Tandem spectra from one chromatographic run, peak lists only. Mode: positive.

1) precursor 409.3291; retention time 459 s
409.328,1.00
407.348,0.05
407.308,0.04
149.135,0.03
128.106,0.03

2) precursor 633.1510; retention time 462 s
633.152,1.00
357.067,0.09
223.064,0.05
225.062,0.04
355.071,0.04
300.069,0.03
356.069,0.03
285.010,0.03
299.062,0.03
630.428,0.02
109.101,0.02
631.476,0.02
631.443,0.02
358.070,0.02
287.008,0.02
184.073,0.02
267.012,0.02
297.132,0.02
123.042,0.02
630.554,0.01
117.960,0.01
355.260,0.01

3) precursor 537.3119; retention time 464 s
537.312,1.00
282.283,0.14
535.268,0.12
355.070,0.07
371.163,0.07
497.267,0.05
184.888,0.05
256.264,0.05
309.277,0.05
534.444,0.05
535.334,0.04
284.966,0.04
535.422,0.04
169.050,0.04

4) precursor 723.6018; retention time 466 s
685.435,1.00
686.440,0.30
723.599,0.30
687.438,0.06
607.392,0.05
551.328,0.05
495.268,0.05

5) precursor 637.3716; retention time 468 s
637.368,1.00
635.148,0.15
357.278,0.14
634.153,0.10
358.281,0.05
221.004,0.05
311.294,0.04
195.038,0.04
116.994,0.03
174.996,0.03
283.264,0.03
132.985,0.03
634.478,0.03
634.555,0.03
221.157,0.03
635.404,0.03
215.175,0.02
62.985,0.02
121.098,0.02
353.248,0.02

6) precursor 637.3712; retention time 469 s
637.369,1.00
357.279,0.28
635.148,0.26
634.158,0.18
283.266,0.09
635.423,0.07
356.271,0.05
195.133,0.05
358.288,0.04
635.528,0.04
221.006,0.04
634.460,0.04
634.757,0.04
147.116,0.04
635.487,0.04
104.992,0.04
163.149,0.04
123.044,0.03
311.293,0.03

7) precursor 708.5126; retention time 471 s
607.392,1.00
663.456,0.72
551.330,0.69
495.264,0.63
608.392,0.49
355.264,0.46
664.454,0.34
552.331,0.26
706.479,0.18
439.187,0.16
496.272,0.14
706.146,0.14
356.267,0.12
553.330,0.12
706.828,0.12
337.250,0.10

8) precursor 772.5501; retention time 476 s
362.306,1.00
313.274,0.96
460.283,0.38
769.671,0.30
314.278,0.22
363.308,0.22
770.680,0.17
194.997,0.10
772.554,0.09
179.001,0.09
142.087,0.07
364.318,0.06
213.004,0.06
180.982,0.05
197.011,0.05
380.319,0.05
229.004,0.05

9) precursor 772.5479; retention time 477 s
362.305,1.00
313.274,0.99
363.310,0.31
769.672,0.29
460.281,0.27
770.676,0.24
314.275,0.17
194.997,0.11
378.301,0.10
772.551,0.10
461.286,0.09
229.001,0.08
179.002,0.08
180.979,0.07
336.289,0.05
213.007,0.05
770.480,0.05
142.087,0.04
488.278,0.04
769.557,0.04

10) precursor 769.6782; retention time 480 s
362.306,1.00
313.274,0.24
363.308,0.20
142.087,0.07
769.677,0.06
380.318,0.05

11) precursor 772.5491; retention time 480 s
362.306,1.00
363.310,0.26
313.274,0.24
772.550,0.12
142.087,0.07
314.277,0.05
769.672,0.04
380.318,0.04

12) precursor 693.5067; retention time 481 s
693.503,1.00
690.521,0.31
691.519,0.23
522.525,0.09
675.493,0.07
161.131,0.05
689.510,0.05
416.316,0.04
523.529,0.04
135.113,0.04
555.262,0.04

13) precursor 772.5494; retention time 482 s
362.306,1.00
313.274,0.30
363.309,0.25
769.674,0.09
770.676,0.09
772.551,0.09
460.280,0.06
142.087,0.06
380.315,0.05
314.280,0.05
194.996,0.05
179.001,0.04

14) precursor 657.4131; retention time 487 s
657.411,1.00
357.280,0.22
655.489,0.16
619.494,0.15
347.180,0.08
654.475,0.07
189.164,0.06
358.280,0.05
355.261,0.05
123.041,0.05
655.414,0.05
184.895,0.05
655.574,0.04
460.316,0.04

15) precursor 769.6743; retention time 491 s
769.676,1.00
179.000,0.28
194.997,0.24
197.014,0.19
229.000,0.19
488.284,0.17
213.008,0.16
214.988,0.16
362.307,0.14
435.281,0.13
184.073,0.13
338.308,0.12
599.471,0.11
196.974,0.11
313.273,0.10
180.981,0.10
198.990,0.10
164.986,0.09
363.310,0.08
766.512,0.07
210.988,0.06
195.997,0.06
281.105,0.06
378.304,0.06
450.293,0.05
265.083,0.05
267.090,0.05
179.999,0.05

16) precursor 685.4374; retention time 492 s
685.436,1.00
294.247,0.18
357.276,0.13
312.256,0.07
358.247,0.07
282.282,0.07
683.526,0.05
668.524,0.05
682.596,0.05
683.676,0.05
161.130,0.04
682.549,0.04
163.110,0.04
682.505,0.04

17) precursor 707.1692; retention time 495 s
707.168,1.00
355.070,0.05
357.068,0.04
356.072,0.04
223.064,0.03
299.064,0.02
300.064,0.02
184.074,0.02
301.058,0.02
343.014,0.02
224.066,0.02
358.066,0.02
361.027,0.02
287.007,0.02
359.032,0.02
373.098,0.01
151.041,0.01
225.044,0.01
149.045,0.01
355.258,0.01
360.034,0.01
285.010,0.01
207.031,0.01
431.089,0.01
341.016,0.01
281.048,0.01
73.048,0.01
266.993,0.01

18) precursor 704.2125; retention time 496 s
355.070,1.00
356.071,0.40
223.063,0.35
285.011,0.30
341.019,0.28
359.028,0.27
371.101,0.27
299.064,0.24
281.052,0.22
429.088,0.21
357.069,0.15
184.073,0.14
360.029,0.13
297.086,0.13
266.998,0.13
372.104,0.11
225.047,0.10
343.016,0.09
430.091,0.09
342.019,0.09
417.318,0.08
207.032,0.07
73.048,0.07
301.058,0.07
373.097,0.06
300.062,0.06
445.122,0.06
224.065,0.06

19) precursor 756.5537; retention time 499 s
362.306,1.00
363.309,0.24
756.554,0.14
717.504,0.13
142.086,0.07
718.508,0.06
364.316,0.05

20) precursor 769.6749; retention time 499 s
769.676,1.00
179.001,0.30
194.995,0.23
727.446,0.22
229.002,0.21
488.280,0.17
197.011,0.14
213.008,0.14
728.448,0.13
435.274,0.12
338.303,0.11
729.452,0.11
313.276,0.11
198.992,0.10
184.074,0.10
148.000,0.09
472.239,0.09
180.983,0.08
164.984,0.08
180.001,0.08
267.091,0.08
474.228,0.08
767.494,0.08
214.983,0.07
731.456,0.07
362.311,0.07
716.524,0.07
449.291,0.07

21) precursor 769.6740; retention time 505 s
769.675,1.00
313.276,0.55
179.000,0.31
362.306,0.26
194.998,0.25
229.003,0.21
213.006,0.19
488.280,0.17
496.304,0.15
164.986,0.13
197.011,0.13
435.284,0.12
364.322,0.10
210.992,0.10
180.979,0.10
148.003,0.09
267.090,0.09
86.061,0.07
281.106,0.07
449.298,0.07
338.304,0.06
472.240,0.06
184.073,0.06
230.007,0.06
198.991,0.06
123.043,0.05
195.998,0.05
314.279,0.05

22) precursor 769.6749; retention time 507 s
769.674,1.00
179.001,0.35
194.996,0.29
364.322,0.27
213.009,0.17
313.274,0.16
197.012,0.14
488.281,0.12
164.986,0.11
281.107,0.10
229.002,0.09
362.306,0.09
210.988,0.09
198.989,0.07
148.006,0.06
195.999,0.06
249.077,0.06
184.077,0.06
180.984,0.06
214.985,0.06
449.292,0.06
496.306,0.06
267.089,0.06
435.278,0.05
489.284,0.05
767.524,0.05
450.296,0.05
180.002,0.04

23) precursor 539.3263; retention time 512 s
282.279,1.00
299.307,0.30
283.284,0.20
281.295,0.18
497.281,0.10
499.270,0.08
536.608,0.06
284.289,0.05
537.457,0.05

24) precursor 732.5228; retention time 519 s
338.305,1.00
732.520,0.32
339.310,0.26
357.283,0.15
86.062,0.06
716.523,0.06
729.535,0.06
730.540,0.05
730.605,0.04
729.469,0.04

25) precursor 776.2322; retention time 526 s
355.070,1.00
223.065,0.32
356.071,0.31
299.063,0.30
371.102,0.30
359.029,0.22
281.050,0.21
285.011,0.20
341.019,0.20
429.088,0.19
357.066,0.19
372.100,0.12
266.999,0.11
430.089,0.10
300.062,0.10
445.120,0.10
225.045,0.10
149.045,0.10
282.051,0.09
364.323,0.09
313.273,0.09
297.081,0.09
360.032,0.07
342.018,0.06
224.064,0.06
361.025,0.06
167.055,0.05
415.035,0.05

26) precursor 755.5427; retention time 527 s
347.184,1.00
182.054,0.39
195.063,0.29
345.167,0.27
348.186,0.21
362.308,0.21
755.543,0.17
753.531,0.16
361.200,0.16
480.309,0.15
266.149,0.12
364.318,0.11
752.549,0.11
86.061,0.09
418.269,0.08
695.466,0.07
349.195,0.07
365.325,0.07
308.292,0.06
305.171,0.06
375.250,0.06
338.307,0.06
654.511,0.06
438.309,0.05
183.059,0.05
346.176,0.05
151.082,0.05
214.044,0.05

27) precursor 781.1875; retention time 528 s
781.189,1.00
355.071,0.18
357.068,0.13
356.068,0.10
373.094,0.07
431.087,0.07
372.101,0.06
281.051,0.06
283.048,0.06
223.065,0.06
282.050,0.05
371.102,0.05
300.065,0.05
779.578,0.05
777.521,0.05
266.999,0.05
360.026,0.05
359.029,0.04
343.014,0.04
149.048,0.04
777.587,0.04
486.273,0.03
502.260,0.03
301.052,0.03
267.994,0.03
778.553,0.03
343.288,0.03
287.012,0.03

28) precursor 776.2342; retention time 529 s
355.069,1.00
313.276,0.32
356.070,0.31
281.052,0.27
359.029,0.26
371.104,0.25
223.066,0.24
364.322,0.20
299.063,0.20
357.067,0.20
341.018,0.15
285.009,0.14
773.676,0.12
772.670,0.12
342.019,0.10
429.090,0.10
372.104,0.10
266.999,0.09
225.043,0.08
301.060,0.08
132.066,0.08
431.087,0.07
774.186,0.07
286.011,0.07
149.047,0.06
365.321,0.06
430.091,0.06
774.562,0.06

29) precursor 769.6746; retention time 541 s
769.671,1.00
179.002,0.34
194.997,0.30
197.011,0.23
213.007,0.20
229.003,0.20
164.987,0.16
180.978,0.11
435.276,0.10
180.000,0.09
281.105,0.08
198.990,0.08
229.999,0.06
195.998,0.06
210.990,0.06
263.097,0.05
488.284,0.05
182.998,0.04
267.094,0.04
431.272,0.04
211.992,0.04
249.081,0.03
766.566,0.03
417.265,0.03
449.296,0.03
284.091,0.03
214.984,0.03
230.981,0.03

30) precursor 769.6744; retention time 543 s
769.678,1.00
179.001,0.41
194.997,0.27
213.006,0.20
197.011,0.16
210.988,0.12
180.002,0.12
214.984,0.11
196.977,0.10
164.985,0.10
281.107,0.10
180.982,0.09
195.999,0.08
229.003,0.08
488.282,0.08
198.993,0.07
214.006,0.07
435.279,0.07
283.081,0.07
198.012,0.07
267.093,0.07
436.273,0.06
249.075,0.06
297.104,0.06
232.995,0.05
148.004,0.05
263.098,0.05
182.983,0.05

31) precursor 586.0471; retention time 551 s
558.014,1.00
586.047,0.43
475.994,0.19
559.019,0.18
393.976,0.10
413.975,0.10
583.331,0.07
107.087,0.06
349.959,0.05
583.498,0.05
95.086,0.05
495.996,0.05
584.449,0.05
191.179,0.05
455.980,0.05

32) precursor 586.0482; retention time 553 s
558.017,1.00
586.047,0.31
559.021,0.20
476.000,0.10
393.967,0.08
455.986,0.07
411.986,0.07
583.475,0.06
181.084,0.06
145.103,0.05
255.122,0.05
159.115,0.04
204.978,0.04
165.125,0.04
583.327,0.04

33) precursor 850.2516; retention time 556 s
355.072,1.00
371.102,0.40
356.071,0.37
429.087,0.29
359.031,0.27
223.064,0.24
299.061,0.23
285.012,0.22
281.051,0.20
341.019,0.19
149.045,0.17
267.002,0.16
357.068,0.16
372.105,0.15
445.119,0.10
373.096,0.09
221.083,0.09
282.053,0.09
360.033,0.08
361.035,0.08
300.065,0.08
224.068,0.07
225.050,0.07
342.019,0.07
446.127,0.07
678.519,0.07
297.078,0.06
430.094,0.06

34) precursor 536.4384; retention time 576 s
282.280,1.00
299.307,0.22
264.267,0.16
283.284,0.15
121.102,0.11
281.297,0.10
268.300,0.09
318.793,0.09
185.132,0.08
171.116,0.08
408.792,0.07
177.165,0.07
119.086,0.07
355.069,0.06
175.146,0.06
105.072,0.06
133.102,0.06
453.785,0.06
157.102,0.06
381.797,0.05
161.135,0.05
199.147,0.05
445.384,0.05
285.013,0.05
444.372,0.04
169.099,0.04
173.134,0.04
93.070,0.04

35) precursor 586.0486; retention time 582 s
558.017,1.00
586.048,0.50
566.551,0.46
567.555,0.18
475.993,0.16
559.021,0.16
298.312,0.10
455.986,0.10
413.976,0.09
252.269,0.08
280.299,0.08
524.509,0.08
393.972,0.08
548.533,0.08
266.288,0.08
310.312,0.06
284.293,0.05
268.270,0.05
209.079,0.05
281.300,0.04
299.313,0.04
270.286,0.04
566.490,0.04

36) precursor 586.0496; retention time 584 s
558.017,1.00
586.045,0.34
566.552,0.12
559.017,0.12
475.991,0.10
282.278,0.10
298.310,0.09
280.297,0.05
455.993,0.05
304.262,0.05
331.954,0.04
284.292,0.04
494.003,0.04
393.973,0.04
290.934,0.04

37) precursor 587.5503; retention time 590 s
587.549,1.00
558.017,0.23
586.047,0.11
475.998,0.04
559.021,0.04
585.442,0.02
413.977,0.02
393.974,0.02
455.994,0.01
331.957,0.01
123.082,0.01
411.984,0.01
560.028,0.01
283.261,0.01

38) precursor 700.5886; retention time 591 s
416.318,1.00
341.282,0.54
323.274,0.46
417.317,0.24
342.289,0.15
158.081,0.12
324.278,0.11
161.133,0.09
149.133,0.09
121.102,0.08
189.164,0.07
418.321,0.07
203.183,0.06
259.206,0.06
109.100,0.05
280.193,0.05
163.112,0.05
151.112,0.05
177.165,0.05
355.074,0.05
217.194,0.05
123.116,0.04
175.150,0.04
150.137,0.04
